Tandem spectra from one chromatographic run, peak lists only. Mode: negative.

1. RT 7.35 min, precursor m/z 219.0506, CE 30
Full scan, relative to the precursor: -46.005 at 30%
{"mass_to_charge": [88.0385, 129.0905, 146.0809, 154.9459, 172.9564], "rel": [100, 33, 77, 22, 65]}

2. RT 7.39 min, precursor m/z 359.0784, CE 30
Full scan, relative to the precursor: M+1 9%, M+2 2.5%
{"mass_to_charge": [61.9868], "rel": [100]}

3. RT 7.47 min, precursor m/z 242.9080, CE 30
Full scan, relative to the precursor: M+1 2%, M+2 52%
{"mass_to_charge": [82.0279, 87.0185, 95.0003, 96.9973, 100.0025, 110.0231, 116.0486, 140.0336, 142.0650, 146.9598, 152.0336, 153.0290, 168.0443, 174.9552, 199.0868, 200.0564, 225.1126, 225.1490], "rel": [4, 100, 44, 20, 44, 39, 6, 4, 64, 5, 4, 5, 4, 12, 18, 10, 5, 4]}

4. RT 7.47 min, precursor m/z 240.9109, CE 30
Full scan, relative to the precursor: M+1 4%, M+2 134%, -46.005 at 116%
{"mass_to_charge": [74.0229, 87.0184, 95.0003, 160.0745, 193.1320, 197.1299], "rel": [4, 100, 80, 4, 3, 7]}

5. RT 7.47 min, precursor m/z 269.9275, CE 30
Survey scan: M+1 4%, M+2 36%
{"mass_to_charge": [61.9868], "rel": [100]}

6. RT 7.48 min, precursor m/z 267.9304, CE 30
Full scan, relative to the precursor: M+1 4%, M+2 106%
{"mass_to_charge": [61.9868], "rel": [100]}

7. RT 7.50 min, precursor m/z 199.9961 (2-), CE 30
{"mass_to_charge": [79.9558, 81.9513, 92.6731, 119.0487, 121.0279, 156.1018, 160.0172, 160.5186, 183.0022, 199.9959, 320.0364, 321.0394], "rel": [100, 3, 3, 5, 19, 4, 77, 13, 3, 83, 29, 5]}

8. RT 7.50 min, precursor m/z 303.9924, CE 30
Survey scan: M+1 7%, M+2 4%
{"mass_to_charge": [72.9912, 79.9556, 96.9678, 98.8756, 99.9242, 115.9193, 115.9433, 116.9197, 116.9271, 125.0339, 144.0441, 156.9221, 158.0598, 174.0553, 174.9555, 199.9953, 202.0515, 257.9864], "rel": [31, 12, 8, 5, 69, 100, 7, 7, 50, 7, 6, 12, 51, 24, 10, 49, 21, 6]}

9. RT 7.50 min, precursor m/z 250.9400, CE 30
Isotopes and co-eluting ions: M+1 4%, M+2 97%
{"mass_to_charge": [87.0185, 195.7667], "rel": [100, 2]}

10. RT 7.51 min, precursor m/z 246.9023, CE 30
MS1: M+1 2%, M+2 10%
{"mass_to_charge": [62.8962, 74.0234, 84.0439, 87.0185, 95.0004, 96.9972, 99.0439, 116.9058, 118.9028, 128.0338, 154.9465, 167.0341, 229.1451], "rel": [12, 19, 100, 97, 14, 32, 18, 70, 59, 99, 15, 86, 17]}

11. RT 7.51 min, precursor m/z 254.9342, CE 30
{"mass_to_charge": [87.0185, 124.0472, 188.8913, 189.1596, 219.8455, 225.0498], "rel": [100, 8, 7, 7, 30, 7]}

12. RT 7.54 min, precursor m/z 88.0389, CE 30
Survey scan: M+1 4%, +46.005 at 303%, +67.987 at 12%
{"mass_to_charge": [59.0123, 63.9346, 71.0123, 88.0388], "rel": [18, 1, 17, 100]}

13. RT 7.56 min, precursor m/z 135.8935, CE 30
{"mass_to_charge": [65.0128, 80.9633, 92.0239, 92.0491, 93.0272, 93.0330, 93.0442, 99.9246, 108.0443, 109.0028, 135.8936], "rel": [2, 5, 100, 8, 7, 36, 5, 9, 8, 10, 52]}

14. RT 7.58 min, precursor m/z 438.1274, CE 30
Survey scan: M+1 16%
{"mass_to_charge": [61.9868], "rel": [100]}

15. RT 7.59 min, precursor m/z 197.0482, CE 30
{"mass_to_charge": [67.0730, 72.0072, 84.0185, 94.0288, 96.9586, 125.0151, 151.0601, 178.8912, 179.0192, 179.0565, 181.0050, 182.0208, 197.0484], "rel": [1, 7, 2, 2, 34, 7, 13, 2, 2, 2, 12, 2, 100]}

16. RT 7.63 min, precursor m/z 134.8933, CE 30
{"mass_to_charge": [65.0127, 92.0240, 99.9243, 107.0350, 134.8934], "rel": [1, 48, 2, 2, 100]}

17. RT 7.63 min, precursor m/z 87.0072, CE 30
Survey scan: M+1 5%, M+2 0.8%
{"mass_to_charge": [52.7717, 59.0121, 87.0072], "rel": [2, 6, 100]}

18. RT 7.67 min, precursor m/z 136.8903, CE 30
{"mass_to_charge": [65.9968, 92.0490, 93.0331, 93.0439, 94.0281, 99.9243, 108.0441, 109.0030, 136.8905], "rel": [1, 4, 62, 8, 4, 3, 1, 13, 100]}

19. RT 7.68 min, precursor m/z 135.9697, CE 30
{"mass_to_charge": [65.0127, 65.9968, 80.9634, 92.0239, 92.0491, 93.0272, 93.0330, 93.0442, 99.9242, 108.0440, 109.0031, 135.9697], "rel": [6, 5, 6, 100, 13, 11, 80, 12, 9, 11, 16, 61]}

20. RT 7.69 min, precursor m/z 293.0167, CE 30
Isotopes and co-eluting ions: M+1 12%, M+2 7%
{"mass_to_charge": [80.9632, 126.9518, 165.0547, 166.0578, 233.0390, 256.8800, 271.3135, 293.0169], "rel": [2, 3, 100, 3, 2, 3, 2, 33]}

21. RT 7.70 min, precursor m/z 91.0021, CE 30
{"mass_to_charge": [51.0811, 52.9609], "rel": [100, 91]}

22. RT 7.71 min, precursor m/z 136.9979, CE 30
{"mass_to_charge": [65.9967, 93.0331, 93.0441, 94.0281, 99.9241, 108.0439, 109.0029], "rel": [4, 100, 15, 9, 4, 2, 20]}

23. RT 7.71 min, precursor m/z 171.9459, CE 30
{"mass_to_charge": [59.0123, 74.0231, 85.0277, 93.0330, 99.9243, 100.9243, 103.0382, 109.9082, 111.0802, 115.9192, 116.9196, 127.0749, 127.1115, 127.9562, 130.0860, 144.0438, 154.9463, 171.9460], "rel": [2, 11, 4, 3, 38, 2, 2, 2, 10, 100, 9, 8, 4, 3, 22, 5, 42, 98]}

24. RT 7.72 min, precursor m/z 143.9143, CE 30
{"mass_to_charge": [57.0327, 74.0230, 83.0485, 99.9243, 100.0753, 100.9243, 101.0590, 102.0546, 115.9193, 143.9144], "rel": [2, 3, 2, 100, 4, 8, 3, 2, 4, 21]}

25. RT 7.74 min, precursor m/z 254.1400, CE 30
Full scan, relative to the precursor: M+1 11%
{"mass_to_charge": [74.0232, 254.1408], "rel": [100, 5]}

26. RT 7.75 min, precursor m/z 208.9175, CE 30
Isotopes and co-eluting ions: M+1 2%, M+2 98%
{"mass_to_charge": [59.0121, 63.9856, 86.0379, 86.9402, 88.1065, 93.8784, 124.0389, 125.8914, 155.9061, 194.9018, 204.1213], "rel": [88, 79, 77, 74, 79, 88, 88, 87, 87, 100, 88]}

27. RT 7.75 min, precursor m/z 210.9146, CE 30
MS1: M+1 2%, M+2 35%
{"mass_to_charge": [71.9672, 83.9090, 124.0385, 153.0545, 165.0746, 167.0600, 178.9097], "rel": [48, 44, 68, 100, 50, 66, 54]}

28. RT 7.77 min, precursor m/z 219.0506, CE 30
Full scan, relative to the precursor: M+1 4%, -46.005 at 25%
{"mass_to_charge": [88.0389, 100.1198, 144.8507, 146.0809], "rel": [100, 12, 17, 34]}

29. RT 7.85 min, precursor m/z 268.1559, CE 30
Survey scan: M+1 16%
{"mass_to_charge": [74.0232, 268.1562], "rel": [100, 19]}

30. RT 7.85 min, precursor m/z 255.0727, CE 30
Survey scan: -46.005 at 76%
{"mass_to_charge": [64.9876, 74.0229, 80.0843, 111.9010, 128.0325, 158.8368, 219.8444, 237.8689], "rel": [24, 31, 20, 23, 27, 29, 53, 100]}

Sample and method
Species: Mus musculus
Mass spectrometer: Thermo Q Exactive Orbitrap
Strain: C57BL/6
Method: negative mode
Material: kidney
Time: day 21 after surgery
Treatment: unilateral ischemia-reperfusion (UIR)
This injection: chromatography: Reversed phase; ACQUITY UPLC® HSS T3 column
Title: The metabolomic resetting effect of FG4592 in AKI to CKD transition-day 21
